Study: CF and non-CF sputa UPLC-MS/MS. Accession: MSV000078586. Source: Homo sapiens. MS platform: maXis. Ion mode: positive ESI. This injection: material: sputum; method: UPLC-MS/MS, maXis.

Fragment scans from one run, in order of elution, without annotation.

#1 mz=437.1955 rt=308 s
- m/z 437.1923 (I=1.00)
- m/z 435.3311 (I=0.11)
- m/z 394.8121 (I=0.08)
- m/z 379.1168 (I=0.12)
- m/z 371.9982 (I=0.08)
- m/z 356.3584 (I=0.13)
- m/z 331.2170 (I=0.12)
- m/z 317.9211 (I=0.13)
- m/z 311.9388 (I=0.10)
- m/z 303.1256 (I=0.11)
- m/z 236.0679 (I=0.11)
- m/z 222.9092 (I=0.12)
- m/z 219.8878 (I=0.11)
- m/z 183.0721 (I=0.14)
- m/z 175.0698 (I=0.12)
- m/z 157.0841 (I=0.13)
- m/z 133.1075 (I=0.11)

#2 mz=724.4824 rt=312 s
- m/z 715.0732 (I=0.09)
- m/z 583.0118 (I=0.10)
- m/z 570.2891 (I=0.07)
- m/z 544.1089 (I=0.08)
- m/z 521.2875 (I=0.08)
- m/z 517.7879 (I=0.06)
- m/z 457.2142 (I=0.10)
- m/z 440.3995 (I=0.08)
- m/z 440.1825 (I=0.12)
- m/z 439.2017 (I=0.10)
- m/z 438.1986 (I=0.40)
- m/z 437.1932 (I=1.00)
- m/z 437.0793 (I=0.13)
- m/z 429.8663 (I=0.07)
- m/z 409.1903 (I=0.08)
- m/z 349.1860 (I=0.10)
- m/z 304.2794 (I=0.06)
- m/z 226.9565 (I=0.17)

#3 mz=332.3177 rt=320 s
- m/z 285.2951 (I=0.17)
- m/z 284.2939 (I=1.00)
- m/z 271.2845 (I=0.13)
- m/z 270.2746 (I=0.45)
- m/z 257.8950 (I=0.13)
- m/z 255.0406 (I=0.16)
- m/z 242.2403 (I=0.12)
- m/z 237.1016 (I=0.16)
- m/z 203.8983 (I=0.11)
- m/z 183.0799 (I=0.11)
- m/z 172.0695 (I=0.13)
- m/z 150.1041 (I=0.12)
- m/z 145.0044 (I=0.11)
- m/z 136.9086 (I=0.13)
- m/z 122.0796 (I=0.11)
- m/z 118.0886 (I=0.13)
- m/z 114.9208 (I=0.13)
- m/z 102.0911 (I=0.26)

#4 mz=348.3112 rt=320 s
- m/z 346.3080 (I=0.08)
- m/z 330.3124 (I=0.09)
- m/z 301.2838 (I=0.07)
- m/z 300.2920 (I=0.28)
- m/z 286.2712 (I=0.11)
- m/z 269.2592 (I=0.09)
- m/z 257.2651 (I=0.13)
- m/z 256.2616 (I=1.00)
- m/z 243.8650 (I=0.07)
- m/z 242.2422 (I=0.08)
- m/z 238.2545 (I=0.09)
- m/z 231.1433 (I=0.08)
- m/z 162.1148 (I=0.22)
- m/z 133.1050 (I=0.16)
- m/z 132.1010 (I=0.29)
- m/z 104.0700 (I=0.10)
- m/z 100.0749 (I=0.08)
- m/z 45.9779 (I=0.08)

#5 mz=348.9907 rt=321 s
- m/z 347.3228 (I=0.22)
- m/z 347.2858 (I=0.21)
- m/z 300.2858 (I=0.48)
- m/z 286.1736 (I=0.22)
- m/z 260.2696 (I=0.21)
- m/z 257.2607 (I=0.29)
- m/z 256.2653 (I=1.00)
- m/z 242.2403 (I=0.25)
- m/z 188.9168 (I=0.29)
- m/z 184.0662 (I=0.28)
- m/z 178.0319 (I=0.22)
- m/z 176.8530 (I=0.22)
- m/z 166.1106 (I=0.20)
- m/z 162.1123 (I=0.20)
- m/z 154.8956 (I=0.20)
- m/z 139.0153 (I=0.23)
- m/z 132.1019 (I=0.44)
- m/z 97.8767 (I=0.26)

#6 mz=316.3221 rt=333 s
- m/z 316.3214 (I=0.54)
- m/z 314.1273 (I=0.08)
- m/z 298.3055 (I=0.20)
- m/z 272.2866 (I=0.10)
- m/z 265.1340 (I=0.10)
- m/z 252.2944 (I=0.10)
- m/z 232.9279 (I=0.08)
- m/z 231.0921 (I=0.10)
- m/z 229.1100 (I=0.09)
- m/z 213.0467 (I=0.13)
- m/z 212.9189 (I=0.08)
- m/z 211.0975 (I=0.11)
- m/z 195.0647 (I=0.13)
- m/z 183.0693 (I=0.09)
- m/z 170.9288 (I=0.11)
- m/z 107.0875 (I=0.12)
- m/z 106.0839 (I=1.00)
- m/z 88.0732 (I=0.09)

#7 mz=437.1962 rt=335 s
- m/z 437.1931 (I=1.00)
- m/z 374.4609 (I=0.07)
- m/z 357.0982 (I=0.06)
- m/z 352.1209 (I=0.05)
- m/z 319.1847 (I=0.06)
- m/z 317.0988 (I=0.06)
- m/z 304.1304 (I=0.05)
- m/z 303.1233 (I=0.10)
- m/z 266.9051 (I=0.05)
- m/z 258.9207 (I=0.06)
- m/z 246.1845 (I=0.06)
- m/z 227.0376 (I=0.07)
- m/z 185.0227 (I=0.06)
- m/z 155.0541 (I=0.06)
- m/z 136.9309 (I=0.06)
- m/z 135.0834 (I=0.05)
- m/z 124.9908 (I=0.05)
- m/z 98.9777 (I=0.05)

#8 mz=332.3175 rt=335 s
- m/z 315.3234 (I=0.12)
- m/z 314.3080 (I=0.18)
- m/z 292.9014 (I=0.10)
- m/z 286.8707 (I=0.10)
- m/z 285.2939 (I=0.24)
- m/z 284.2940 (I=1.00)
- m/z 264.8847 (I=0.10)
- m/z 263.8338 (I=0.12)
- m/z 240.2666 (I=0.10)
- m/z 229.0769 (I=0.13)
- m/z 186.0549 (I=0.12)
- m/z 173.1252 (I=0.11)
- m/z 170.0408 (I=0.13)
- m/z 158.9415 (I=0.10)
- m/z 138.0794 (I=0.10)
- m/z 122.0810 (I=0.38)
- m/z 118.0864 (I=0.39)
- m/z 104.0693 (I=0.18)

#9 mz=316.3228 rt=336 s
- m/z 316.3203 (I=0.46)
- m/z 314.2778 (I=0.06)
- m/z 298.3058 (I=0.11)
- m/z 288.1620 (I=0.05)
- m/z 272.2929 (I=0.05)
- m/z 265.1273 (I=0.05)
- m/z 254.2833 (I=0.08)
- m/z 216.9776 (I=0.05)
- m/z 214.8967 (I=0.05)
- m/z 211.0944 (I=0.07)
- m/z 194.0853 (I=0.07)
- m/z 158.9288 (I=0.07)
- m/z 157.1013 (I=0.05)
- m/z 156.8845 (I=0.05)
- m/z 125.0997 (I=0.05)
- m/z 117.1595 (I=0.05)
- m/z 107.0861 (I=0.10)
- m/z 106.0867 (I=1.00)

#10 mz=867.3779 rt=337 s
- m/z 700.2540 (I=0.03)
- m/z 655.3630 (I=0.03)
- m/z 583.0933 (I=0.02)
- m/z 457.0695 (I=0.02)
- m/z 456.1714 (I=0.06)
- m/z 455.1677 (I=0.12)
- m/z 454.2262 (I=0.03)
- m/z 454.1689 (I=0.27)
- m/z 453.5514 (I=0.03)
- m/z 453.4455 (I=0.03)
- m/z 453.2749 (I=0.02)
- m/z 453.1666 (I=1.00)
- m/z 452.9459 (I=0.03)
- m/z 452.7639 (I=0.03)
- m/z 452.1590 (I=0.03)
- m/z 427.1654 (I=0.02)
- m/z 410.7285 (I=0.03)
- m/z 271.7910 (I=0.02)

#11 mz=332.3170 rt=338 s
- m/z 332.3138 (I=0.08)
- m/z 330.2114 (I=0.05)
- m/z 316.3025 (I=0.05)
- m/z 313.9899 (I=0.05)
- m/z 296.2979 (I=0.05)
- m/z 296.1268 (I=0.05)
- m/z 285.2968 (I=0.28)
- m/z 284.2931 (I=1.00)
- m/z 282.2830 (I=0.05)
- m/z 270.2744 (I=0.08)
- m/z 220.0913 (I=0.05)
- m/z 206.0282 (I=0.07)
- m/z 163.0725 (I=0.05)
- m/z 136.0467 (I=0.06)
- m/z 122.0823 (I=0.11)
- m/z 118.0854 (I=0.25)
- m/z 101.0782 (I=0.05)
- m/z 73.9882 (I=0.06)

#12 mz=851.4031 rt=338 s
- m/z 541.0240 (I=0.04)
- m/z 440.8089 (I=0.04)
- m/z 440.4332 (I=0.04)
- m/z 440.1953 (I=0.05)
- m/z 439.2374 (I=0.06)
- m/z 439.1942 (I=0.21)
- m/z 439.1236 (I=0.04)
- m/z 438.1953 (I=0.44)
- m/z 437.9158 (I=0.06)
- m/z 437.7119 (I=0.03)
- m/z 437.1908 (I=1.00)
- m/z 436.3108 (I=0.06)
- m/z 436.2776 (I=0.05)
- m/z 433.1469 (I=0.04)
- m/z 413.9961 (I=0.04)
- m/z 382.8005 (I=0.08)
- m/z 234.0888 (I=0.07)
- m/z 180.0412 (I=0.04)
